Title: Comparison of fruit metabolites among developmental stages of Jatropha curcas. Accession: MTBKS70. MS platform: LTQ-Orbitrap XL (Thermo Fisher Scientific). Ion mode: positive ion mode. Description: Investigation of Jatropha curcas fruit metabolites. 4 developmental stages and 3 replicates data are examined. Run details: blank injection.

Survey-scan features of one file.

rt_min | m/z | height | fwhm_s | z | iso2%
11.56 | 153.016 | 4.7e4 | 17 | - | -
11.56 | 195.044 | 2.5e4 | 144 | - | -
11.56 | 554.262 | 2.0e4 | 17 | 3 | -
11.56 | 116.971 | 1.8e4 | 13 | - | -
11.56 | 143.034 | 1.5e4 | 13 | - | -
11.56 | 224.061 | 1.4e4 | 24 | - | -
11.62 | 235.191 | 2.4e4 | 36 | - | -
11.66 | 564.334 | 1.9e4 | 15 | - | -
11.66 | 158.006 | 1.7e4 | 15 | - | -
11.69 | 821.406 | 3.8e4 | 28 | - | -
11.69 | 188.729 | 2.7e4 | 120 | - | -
11.69 | 577.356 | 2.6e4 | 21 | - | -
11.69 | 171.992 | 1.7e4 | 51 | - | -
11.69 | 159.113 | 1.6e4 | 28 | - | -
11.69 | 352.339 | 1.6e4 | 45 | - | -
11.69 | 149.045 | 1.4e4 | 9 | - | -
11.72 | 237.110 | 2.9e4 | 52 | - | -
11.72 | 199.240 | 2.3e4 | 50 | - | -
11.72 | 344.316 | 1.9e4 | 13 | - | -
11.72 | 577.378 | 1.7e4 | 22 | - | -
11.72 | 284.295 | 1.6e4 | 28 | - | -
11.75 | 235.175 | 5.8e4 | 30 | - | -
11.75 | 368.237 | 2.3e4 | 109 | - | -
11.75 | 184.112 | 1.9e4 | 36 | - | -
11.75 | 179.990 | 1.7e4 | 30 | - | -
11.75 | 412.452 | 1.4e4 | 22 | - | -
11.78 | 378.044 | 4.4e4 | 49 | - | -
11.78 | 376.049 | 1.9e4 | 41 | - | -
11.78 | 240.048 | 1.5e4 | 11 | - | -
11.81 | 826.410 | 3.0e4 | 32 | - | -
11.81 | 608.268 | 2.6e4 | 157 | - | -
11.81 | 210.024 | 1.8e4 | 19 | - | -
11.81 | 1133.741 | 1.8e4 | 28 | - | -
11.84 | 577.483 | 2.3e4 | 19 | - | -
11.84 | 186.076 | 2.0e4 | 54 | - | -
11.84 | 314.305 | 1.7e4 | 22 | - | -
11.87 | 821.907 | 2.5e4 | 75 | - | -
11.87 | 117.091 | 1.5e4 | 15 | - | -
11.91 | 308.270 | 1.7e4 | 36 | - | -
11.91 | 564.936 | 1.6e4 | 11 | - | -
11.91 | 216.207 | 1.5e4 | 32 | - | -
11.91 | 610.619 | 1.4e4 | 21 | - | -
11.94 | 270.081 | 4.1e4 | 92 | - | -
11.94 | 376.049 | 2.3e4 | 17 | - | -
11.94 | 239.200 | 1.7e4 | 9 | - | -
11.94 | 225.185 | 1.4e4 | 34 | - | -
11.97 | 235.174 | 5.6e4 | 26 | - | -
11.97 | 185.117 | 3.0e4 | 56 | - | -
11.97 | 549.265 | 2.9e4 | 49 | - | -
11.97 | 211.169 | 2.3e4 | 64 | - | -
11.97 | 376.026 | 2.0e4 | 32 | - | -
11.97 | 810.376 | 1.9e4 | 15 | - | -
11.97 | 123.127 | 1.8e4 | 13 | - | -
11.97 | 577.412 | 1.7e4 | 49 | - | -
12.00 | 235.169 | 4.6e4 | 43 | - | -
12.00 | 163.000 | 4.0e4 | 195 | - | -
12.00 | 188.725 | 2.8e4 | 146 | - | -
12.00 | 577.437 | 2.7e4 | 9 | - | -
12.00 | 577.313 | 2.3e4 | 30 | - | -
12.00 | 577.342 | 2.2e4 | 35 | - | -
12.00 | 251.200 | 1.6e4 | 73 | - | -
12.00 | 285.221 | 1.6e4 | 32 | - | -
12.03 | 1080.552 | 2.1e4 | 19 | 3 | -
12.03 | 230.175 | 2.1e4 | 101 | - | -
12.03 | 271.061 | 2.0e4 | 50 | - | -
12.03 | 188.749 | 1.8e4 | 84 | - | -
12.03 | 196.091 | 1.6e4 | 56 | - | -
12.03 | 266.232 | 1.5e4 | 21 | - | -
12.06 | 141.091 | 3.3e4 | 50 | - | -
12.06 | 1149.763 | 2.1e4 | 43 | - | -
12.06 | 324.217 | 1.6e4 | 13 | - | -
12.06 | 206.023 | 1.6e4 | 41 | - | -
12.09 | 552.355 | 4.7e4 | 30 | - | -
12.09 | 102.090 | 4.5e4 | 15 | - | -
12.09 | 413.266 | 2.7e4 | 47 | - | -
12.09 | 214.065 | 2.0e4 | 17 | - | -
12.09 | 755.064 | 2.0e4 | 32 | - | -
12.09 | 330.141 | 1.9e4 | 32 | - | -
12.09 | 635.296 | 1.7e4 | 34 | - | -
12.12 | 153.016 | 4.9e4 | 47 | - | -
12.12 | 579.268 | 2.4e4 | 24 | 1 | -
12.16 | 232.980 | 2.9e4 | 105 | - | -
12.16 | 327.123 | 2.6e4 | 107 | - | -
12.16 | 559.254 | 2.2e4 | 22 | - | -
12.16 | 577.289 | 2.1e4 | 19 | - | -
12.16 | 546.946 | 2.0e4 | 26 | - | -
12.16 | 299.054 | 1.7e4 | 43 | - | -
12.19 | 178.027 | 7.8e4 | 157 | - | -
12.19 | 132.102 | 4.3e4 | 21 | - | -
12.19 | 311.001 | 1.6e4 | 15 | - | -
12.22 | 254.009 | 6.5e4 | 322 | - | -
12.22 | 535.605 | 2.7e4 | 50 | - | -
12.22 | 272.020 | 2.3e4 | 129 | - | -
12.22 | 116.143 | 1.9e4 | 60 | - | -
12.22 | 411.454 | 1.5e4 | 30 | - | -
12.22 | 139.055 | 1.4e4 | 15 | - | -
12.25 | 255.029 | 2.8e4 | 77 | - | -
12.25 | 411.203 | 2.6e4 | 19 | - | -
12.25 | 196.038 | 1.9e4 | 11 | - | -
12.25 | 314.305 | 1.8e4 | 43 | - | -
12.25 | 657.265 | 1.6e4 | 11 | - | -
12.25 | 252.011 | 1.5e4 | 21 | - | -
12.28 | 209.006 | 2.9e4 | 67 | - | -
12.28 | 252.047 | 2.6e4 | 109 | - | -
12.28 | 239.237 | 2.0e4 | 73 | - | -
12.28 | 129.091 | 1.6e4 | 26 | - | -
12.31 | 251.052 | 4.9e4 | 227 | - | -
12.34 | 579.609 | 4.3e4 | 54 | - | -
12.34 | 419.442 | 3.5e4 | 19 | - | -
12.34 | 419.191 | 2.7e4 | 34 | - | -
12.34 | 541.949 | 2.5e4 | 28 | - | -
12.34 | 245.045 | 2.3e4 | 125 | - | -
12.34 | 199.235 | 2.3e4 | 37 | - | -
12.34 | 383.032 | 2.2e4 | 28 | - | -
12.34 | 753.066 | 2.1e4 | 56 | - | -
12.34 | 199.169 | 1.7e4 | 62 | - | -
12.34 | 577.521 | 1.6e4 | 11 | - | -
12.34 | 184.112 | 1.5e4 | 28 | - | -
12.37 | 121.120 | 2.1e4 | 26 | - | -
12.37 | 376.049 | 2.1e4 | 19 | - | -
12.37 | 376.029 | 1.7e4 | 11 | - | -
12.43 | 307.990 | 3.2e4 | 17 | - | -
12.43 | 235.192 | 3.0e4 | 41 | - | -
12.43 | 547.935 | 2.1e4 | 47 | - | -
12.43 | 167.107 | 1.8e4 | 30 | - | -
12.43 | 161.050 | 1.6e4 | 35 | - | -
12.43 | 577.305 | 1.4e4 | 22 | - | -
12.47 | 100.112 | 4.2e4 | 94 | - | -
12.47 | 821.406 | 2.9e4 | 32 | - | -
12.47 | 609.951 | 2.8e4 | 19 | - | -
12.47 | 228.034 | 2.7e4 | 64 | - | -
12.47 | 217.162 | 2.2e4 | 228 | - | -
12.47 | 810.891 | 2.0e4 | 15 | - | -
12.47 | 101.096 | 1.8e4 | 52 | - | -
12.47 | 227.200 | 1.6e4 | 107 | - | -
12.47 | 230.097 | 1.6e4 | 32 | - | -
12.47 | 227.128 | 1.6e4 | 17 | - | -
12.47 | 241.068 | 1.5e4 | 35 | - | -
12.50 | 415.949 | 3.0e4 | 26 | - | -
12.50 | 185.117 | 2.6e4 | 15 | - | -
12.50 | 577.254 | 2.6e4 | 11 | - | -
12.50 | 193.143 | 2.3e4 | 67 | - | -
12.50 | 180.159 | 2.3e4 | 150 | - | -
12.50 | 1080.218 | 2.1e4 | 49 | - | -
12.50 | 251.071 | 2.1e4 | 82 | - | -
12.50 | 324.217 | 1.7e4 | 13 | - | -
12.50 | 640.287 | 1.6e4 | 9 | - | -
12.50 | 378.026 | 1.5e4 | 15 | - | -
12.50 | 200.033 | 1.5e4 | 19 | - | -
12.53 | 151.035 | 3.7e4 | 71 | - | -
12.53 | 179.990 | 2.0e4 | 49 | - | -
12.53 | 173.099 | 1.5e4 | 127 | - | -
12.53 | 330.140 | 1.4e4 | 32 | - | -
12.56 | 116.053 | 4.9e4 | 62 | - | -
12.56 | 103.088 | 1.7e4 | 26 | - | -
12.56 | 171.992 | 1.5e4 | 15 | - | -
12.56 | 186.076 | 1.5e4 | 19 | - | -
12.59 | 235.169 | 2.7e4 | 15 | - | -
12.59 | 291.050 | 2.0e4 | 24 | - | -
12.59 | 211.169 | 1.6e4 | 39 | - | -
12.62 | 190.995 | 7.7e4 | 105 | - | -
12.62 | 196.038 | 1.7e4 | 38 | - | -
12.62 | 210.024 | 1.5e4 | 67 | - | -
12.65 | 412.453 | 2.7e4 | 17 | - | -
12.65 | 197.096 | 1.5e4 | 11 | - | -
12.65 | 282.251 | 1.4e4 | 22 | - | -
12.68 | 577.165 | 1.8e4 | 30 | - | -
12.71 | 297.076 | 5.0e4 | 109 | - | -
12.71 | 534.936 | 3.8e4 | 21 | - | -
12.71 | 309.987 | 3.2e4 | 34 | - | -
12.71 | 464.373 | 2.2e4 | 88 | - | -
12.71 | 116.143 | 1.9e4 | 8 | - | -
12.71 | 214.065 | 1.8e4 | 37 | - | -
12.71 | 191.013 | 1.8e4 | 41 | - | -
12.75 | 415.197 | 7.1e4 | 26 | - | -
12.75 | 235.175 | 6.4e4 | 64 | - | -
12.75 | 579.276 | 5.4e4 | 49 | - | -
12.75 | 579.943 | 2.3e4 | 54 | - | -
12.75 | 383.032 | 1.8e4 | 47 | - | -
12.75 | 755.063 | 1.5e4 | 22 | - | -
12.78 | 232.022 | 7.1e4 | 253 | - | -
12.81 | 153.016 | 4.3e4 | 9 | - | -
12.81 | 1080.886 | 1.8e4 | 26 | - | -
12.81 | 378.023 | 1.5e4 | 26 | - | -
12.84 | 163.060 | 1.6e4 | 39 | - | -
12.87 | 179.070 | 2.7e4 | 23 | - | -
12.90 | 163.000 | 5.6e4 | 86 | - | -
12.90 | 580.276 | 1.7e4 | 9 | - | -
12.90 | 285.221 | 1.6e4 | 9 | - | -
12.90 | 577.425 | 1.6e4 | 23 | - | -
12.90 | 188.705 | 1.5e4 | 240 | - | -
12.93 | 194.042 | 5.9e4 | 170 | - | -
12.93 | 555.601 | 2.6e4 | 39 | - | -
12.93 | 577.379 | 2.3e4 | 13 | - | -
12.93 | 577.327 | 2.1e4 | 17 | - | -
12.93 | 820.416 | 1.6e4 | 17 | - | -
12.97 | 549.265 | 2.3e4 | 15 | - | -
12.97 | 197.081 | 1.5e4 | 32 | - | -
12.97 | 423.453 | 1.4e4 | 11 | - | -
13.00 | 151.096 | 7.4e4 | 53 | - | -
13.00 | 642.274 | 1.8e4 | 13 | - | -
13.00 | 206.023 | 1.7e4 | 32 | - | -
13.03 | 196.154 | 7.7e4 | 45 | - | -
13.03 | 235.169 | 4.0e4 | 30 | - | -
13.03 | 329.324 | 2.2e4 | 86 | - | -
13.03 | 577.402 | 1.8e4 | 21 | - | -
13.03 | 286.015 | 1.7e4 | 49 | - | -
13.03 | 577.302 | 1.7e4 | 24 | - | -
13.03 | 135.102 | 1.6e4 | 51 | - | -
13.06 | 178.037 | 3.6e4 | 30 | - | -
13.06 | 168.123 | 1.9e4 | 34 | - | -
13.09 | 111.020 | 3.3e4 | 28 | - | -
13.09 | 188.734 | 2.4e4 | 215 | - | -
13.09 | 230.175 | 2.0e4 | 47 | - | -
13.09 | 577.243 | 1.9e4 | 21 | - | -
13.09 | 143.034 | 1.7e4 | 80 | - | -
13.09 | 185.099 | 1.6e4 | 25 | - | -
13.09 | 554.602 | 1.4e4 | 17 | - | -
13.12 | 580.594 | 3.0e4 | 17 | - | -
13.12 | 218.079 | 2.9e4 | 17 | - | -
13.12 | 187.133 | 2.1e4 | 66 | - | -
13.15 | 102.090 | 5.1e4 | 25 | - | -
13.15 | 178.036 | 4.1e4 | 49 | - | -
13.15 | 196.091 | 2.0e4 | 67 | - | -
13.15 | 413.266 | 2.0e4 | 60 | - | -
13.15 | 224.061 | 1.9e4 | 47 | - | -
13.15 | 577.415 | 1.9e4 | 21 | - | -
13.15 | 577.394 | 1.8e4 | 11 | - | -
13.18 | 835.410 | 3.5e4 | 17 | - | -
13.18 | 205.026 | 2.6e4 | 155 | - | -
13.18 | 314.305 | 2.0e4 | 36 | - | -
13.22 | 153.016 | 3.9e4 | 19 | - | -
13.22 | 183.102 | 2.7e4 | 34 | - | -
13.22 | 158.000 | 2.0e4 | 21 | - | -
13.22 | 251.175 | 1.7e4 | 34 | - | -
13.22 | 184.112 | 1.6e4 | 32 | - | -
13.25 | 553.261 | 7.6e4 | 174 | 1 | -
13.25 | 556.942 | 2.5e4 | 22 | - | -
13.25 | 548.269 | 2.3e4 | 17 | - | -
13.25 | 135.005 | 1.6e4 | 32 | - | -
13.28 | 309.004 | 1.9e4 | 79 | - | -
13.28 | 580.928 | 1.8e4 | 21 | - | -
13.28 | 810.890 | 1.6e4 | 32 | - | -
13.31 | 153.016 | 3.0e4 | 15 | - | -
13.31 | 577.444 | 2.3e4 | 75 | - | -
13.31 | 376.048 | 1.9e4 | 45 | - | -
13.31 | 284.295 | 1.8e4 | 103 | - | -
13.31 | 753.066 | 1.6e4 | 21 | - | -
13.31 | 546.946 | 1.4e4 | 13 | - | -
13.34 | 235.185 | 6.7e4 | 47 | - | -
13.34 | 185.117 | 2.6e4 | 32 | - | -
13.34 | 640.286 | 2.2e4 | 24 | - | -
13.34 | 810.445 | 1.9e4 | 21 | 2 | -
13.37 | 116.976 | 2.8e4 | 9 | - | -
13.37 | 197.096 | 1.4e4 | 11 | - | -
13.40 | 211.092 | 2.0e4 | 110 | - | -
13.40 | 211.169 | 1.7e4 | 11 | - | -
13.40 | 810.386 | 1.6e4 | 24 | - | -
13.40 | 206.024 | 1.4e4 | 24 | - | -
13.43 | 222.037 | 2.4e4 | 17 | - | -
13.43 | 258.206 | 2.3e4 | 146 | - | -
13.43 | 411.454 | 2.1e4 | 26 | - | -
13.43 | 230.993 | 2.0e4 | 49 | - | -
13.43 | 145.086 | 1.7e4 | 105 | - | -
13.47 | 188.734 | 2.5e4 | 210 | - | -
13.47 | 609.951 | 1.9e4 | 13 | - | -
13.47 | 252.071 | 1.7e4 | 51 | - | -
13.53 | 153.016 | 3.2e4 | 17 | - | -
13.53 | 577.249 | 2.1e4 | 15 | - | -
13.53 | 577.280 | 2.0e4 | 26 | - | -
13.53 | 577.300 | 1.7e4 | 11 | - | -
13.53 | 1149.764 | 1.5e4 | 32 | - | -
13.53 | 577.269 | 1.4e4 | 15 | - | -
13.56 | 554.601 | 2.4e4 | 21 | - | -
13.56 | 580.275 | 1.7e4 | 19 | - | -
13.59 | 235.175 | 7.6e4 | 34 | - | -
13.59 | 608.267 | 2.2e4 | 64 | - | -
13.59 | 309.987 | 2.2e4 | 36 | - | -
13.59 | 232.170 | 1.6e4 | 13 | - | -
13.59 | 299.258 | 1.5e4 | 9 | - | -
13.62 | 558.920 | 3.2e4 | 21 | - | -
13.62 | 115.075 | 1.5e4 | 15 | - | -
13.65 | 178.037 | 4.0e4 | 56 | - | -
13.65 | 378.045 | 3.4e4 | 19 | - | -
13.65 | 579.268 | 1.7e4 | 32 | - | -
13.65 | 552.856 | 1.6e4 | 28 | - | -
13.68 | 193.144 | 2.4e4 | 52 | - | -
13.68 | 197.081 | 1.5e4 | 32 | - | -
13.68 | 198.120 | 1.4e4 | 56 | - | -
13.72 | 158.000 | 2.4e4 | 34 | - | -
13.75 | 102.094 | 3.9e4 | 17 | - | -
13.75 | 158.005 | 2.9e4 | 34 | - | -
13.75 | 197.058 | 2.0e4 | 19 | - | -
13.78 | 100.112 | 5.3e4 | 28 | - | -
13.78 | 555.601 | 2.6e4 | 28 | - | -
13.78 | 416.702 | 2.5e4 | 15 | - | -
13.78 | 810.444 | 1.6e4 | 13 | - | -
13.78 | 609.264 | 1.4e4 | 19 | - | -
13.81 | 1080.552 | 2.5e4 | 30 | - | -
13.84 | 221.060 | 2.7e4 | 11 | - | -
13.84 | 577.462 | 2.0e4 | 32 | - | -
13.84 | 239.237 | 1.7e4 | 52 | - | -
13.87 | 541.950 | 3.7e4 | 45 | - | -
13.87 | 472.436 | 1.8e4 | 69 | - | -
13.87 | 265.104 | 1.8e4 | 168 | - | -
13.87 | 393.291 | 1.5e4 | 17 | - | -
13.90 | 171.101 | 1.7e4 | 43 | - | -
13.90 | 642.274 | 1.5e4 | 28 | - | -
13.93 | 580.594 | 2.9e4 | 17 | - | -
13.93 | 230.175 | 2.3e4 | 41 | - | -
13.93 | 635.296 | 1.9e4 | 62 | - | -
13.93 | 196.038 | 1.7e4 | 32 | - | -
13.93 | 352.339 | 1.7e4 | 30 | - | -
13.93 | 232.169 | 1.7e4 | 20 | - | -
13.93 | 211.169 | 1.7e4 | 35 | - | -
13.93 | 242.035 | 1.5e4 | 39 | - | -
13.93 | 184.112 | 1.5e4 | 28 | - | -
13.96 | 577.353 | 2.4e4 | 13 | - | -
13.96 | 549.266 | 2.2e4 | 43 | - | -
13.96 | 224.186 | 2.0e4 | 22 | - | -
13.96 | 188.130 | 1.7e4 | 62 | - | -
13.96 | 1149.762 | 1.7e4 | 11 | - | -
13.96 | 577.515 | 1.5e4 | 17 | - | -
13.96 | 810.388 | 1.5e4 | 11 | - | -
13.99 | 535.271 | 3.5e4 | 19 | - | -
14.03 | 286.238 | 3.2e4 | 26 | - | -
14.03 | 579.276 | 2.2e4 | 9 | - | -
14.03 | 609.302 | 1.9e4 | 17 | - | -
14.03 | 1115.054 | 1.7e4 | 15 | - | -
14.03 | 822.409 | 1.4e4 | 15 | - | -
14.06 | 163.000 | 2.9e4 | 22 | - | -
14.06 | 153.016 | 2.6e4 | 26 | - | -
14.06 | 225.996 | 1.7e4 | 34 | - | -
14.06 | 755.063 | 1.5e4 | 45 | - | -
14.09 | 552.856 | 1.8e4 | 17 | - | -
14.09 | 376.026 | 1.8e4 | 56 | - | -
14.12 | 235.186 | 5.6e4 | 30 | - | -
14.12 | 195.044 | 1.8e4 | 45 | - | -
14.12 | 159.102 | 1.5e4 | 69 | - | -
14.15 | 378.045 | 4.0e4 | 49 | - | -
14.15 | 415.950 | 2.6e4 | 24 | - | -
14.15 | 325.292 | 2.6e4 | 24 | - | -
14.15 | 329.324 | 2.3e4 | 39 | - | -
14.15 | 153.015 | 1.9e4 | 24 | - | -
14.15 | 199.217 | 1.7e4 | 71 | - | -
14.15 | 251.185 | 1.5e4 | 34 | - | -
14.18 | 235.175 | 6.2e4 | 48 | - | -
14.18 | 185.117 | 2.7e4 | 58 | - | -
14.18 | 577.378 | 2.2e4 | 24 | - | -
14.18 | 554.602 | 1.7e4 | 13 | 3 | -
14.21 | 556.941 | 2.8e4 | 60 | - | -
14.21 | 158.961 | 1.7e4 | 43 | - | -
14.21 | 820.415 | 1.6e4 | 13 | - | -
14.21 | 232.980 | 1.5e4 | 15 | - | -
14.24 | 138.113 | 7.5e4 | 11 | - | -
14.24 | 191.049 | 3.5e4 | 11 | - | -
14.24 | 237.055 | 3.0e4 | 8 | - | -
14.24 | 577.444 | 2.4e4 | 49 | - | -
14.24 | 835.911 | 1.4e4 | 37 | - | -
14.27 | 116.976 | 5.2e4 | 118 | - | -
14.27 | 158.000 | 3.0e4 | 22 | - | -
14.27 | 141.091 | 2.2e4 | 26 | - | -
14.27 | 577.423 | 2.1e4 | 39 | - | -
14.27 | 1080.552 | 1.6e4 | 9 | - | -
14.31 | 102.094 | 2.6e4 | 24 | - | -
14.31 | 143.034 | 1.9e4 | 34 | - | -
14.31 | 378.023 | 1.8e4 | 11 | - | -
14.31 | 810.386 | 1.6e4 | 13 | - | -
14.31 | 564.333 | 1.6e4 | 75 | - | -
14.31 | 372.319 | 1.4e4 | 43 | - | -
14.34 | 199.221 | 1.9e4 | 103 | - | -
14.34 | 549.599 | 1.7e4 | 17 | - | -
14.37 | 419.441 | 2.5e4 | 51 | - | -
14.37 | 219.064 | 2.2e4 | 17 | - | -
14.37 | 196.091 | 2.0e4 | 19 | - | -
14.40 | 419.191 | 3.5e4 | 71 | 2 | -
14.40 | 577.285 | 1.7e4 | 26 | - | -
14.40 | 131.011 | 1.5e4 | 37 | - | -
14.43 | 548.932 | 4.7e4 | 13 | - | -
14.43 | 548.269 | 2.4e4 | 37 | - | -
14.43 | 535.604 | 1.8e4 | 43 | - | -
14.43 | 152.016 | 1.7e4 | 58 | - | -
14.46 | 199.220 | 2.3e4 | 150 | - | -
14.46 | 577.413 | 1.9e4 | 22 | - | -
14.46 | 187.133 | 1.6e4 | 176 | - | -
14.46 | 163.018 | 1.5e4 | 22 | - | -
14.46 | 577.313 | 1.4e4 | 17 | - | -
14.49 | 211.092 | 1.9e4 | 37 | - | -
14.49 | 112.018 | 1.4e4 | 30 | - | -
14.52 | 608.267 | 3.0e4 | 34 | - | -
14.52 | 153.015 | 2.9e4 | 24 | - | -
14.52 | 314.305 | 1.8e4 | 58 | - | -
14.52 | 309.988 | 1.7e4 | 24 | - | -
14.55 | 244.191 | 2.9e4 | 93 | - | -
14.55 | 185.117 | 2.0e4 | 11 | - | -
14.55 | 251.175 | 1.7e4 | 63 | - | -
14.55 | 232.170 | 1.6e4 | 30 | - | -
14.55 | 235.164 | 1.5e4 | 28 | - | -
14.55 | 185.154 | 1.5e4 | 19 | - | -
14.59 | 577.564 | 2.2e4 | 67 | - | -
